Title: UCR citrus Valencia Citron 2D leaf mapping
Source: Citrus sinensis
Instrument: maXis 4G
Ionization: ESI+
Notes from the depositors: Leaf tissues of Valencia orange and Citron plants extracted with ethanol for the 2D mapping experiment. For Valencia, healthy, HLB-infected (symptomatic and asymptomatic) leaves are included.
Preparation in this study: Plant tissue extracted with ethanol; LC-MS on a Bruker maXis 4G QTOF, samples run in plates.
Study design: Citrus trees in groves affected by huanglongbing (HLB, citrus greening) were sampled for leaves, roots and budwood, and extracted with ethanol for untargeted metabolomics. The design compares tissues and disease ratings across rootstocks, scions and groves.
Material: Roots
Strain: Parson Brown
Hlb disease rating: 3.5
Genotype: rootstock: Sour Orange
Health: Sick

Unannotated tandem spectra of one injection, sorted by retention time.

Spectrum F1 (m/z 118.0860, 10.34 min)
94.943 51
118.086 1000

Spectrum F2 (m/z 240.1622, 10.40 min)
81.069 132
95.086 198
109.101 177
123.116 159
131.000 588
149.013 1000
167.022 598
208.140 462
217.147 381
226.152 549

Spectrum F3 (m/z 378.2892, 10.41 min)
85.099 50
112.026 38
149.010 130
223.048 135
341.235 141
341.302 133
342.246 40
342.317 32
359.249 226
378.289 1000

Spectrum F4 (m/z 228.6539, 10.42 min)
131.048 274
155.087 218
167.019 175
171.084 235
175.042 1000
185.048 154
187.037 684
201.052 453
211.076 192
213.056 504

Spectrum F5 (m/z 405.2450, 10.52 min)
120.088 67
199.082 94
227.067 106
230.811 67
243.105 346
293.154 89
310.852 72
357.179 94
371.868 77
405.240 1000

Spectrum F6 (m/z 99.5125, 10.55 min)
97.011 444
97.025 206
99.513 1000

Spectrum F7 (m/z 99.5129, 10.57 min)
79.013 103
87.004 170
88.004 130
89.006 108
92.945 94
96.011 126
97.010 1000

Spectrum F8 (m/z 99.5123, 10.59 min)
88.008 371
90.509 141
96.517 174
96.537 62
97.010 1000
98.006 326
99.513 551

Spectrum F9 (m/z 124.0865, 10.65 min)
102.956 15
124.086 1000

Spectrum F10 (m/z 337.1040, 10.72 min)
142.157 124
161.136 88
165.069 132
270.923 92
271.869 144
312.873 92
317.185 96
335.137 100
335.224 88
337.107 1000

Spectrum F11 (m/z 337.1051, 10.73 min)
99.082 98
167.021 120
258.841 112
303.019 120
303.047 80
311.878 101
319.296 94
330.846 87
331.883 83
337.105 1000

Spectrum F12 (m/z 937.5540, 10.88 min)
158.106 64
747.465 77
819.644 66
875.410 70
875.545 1000
876.551 474
877.556 228
878.544 61
894.554 79
937.549 465
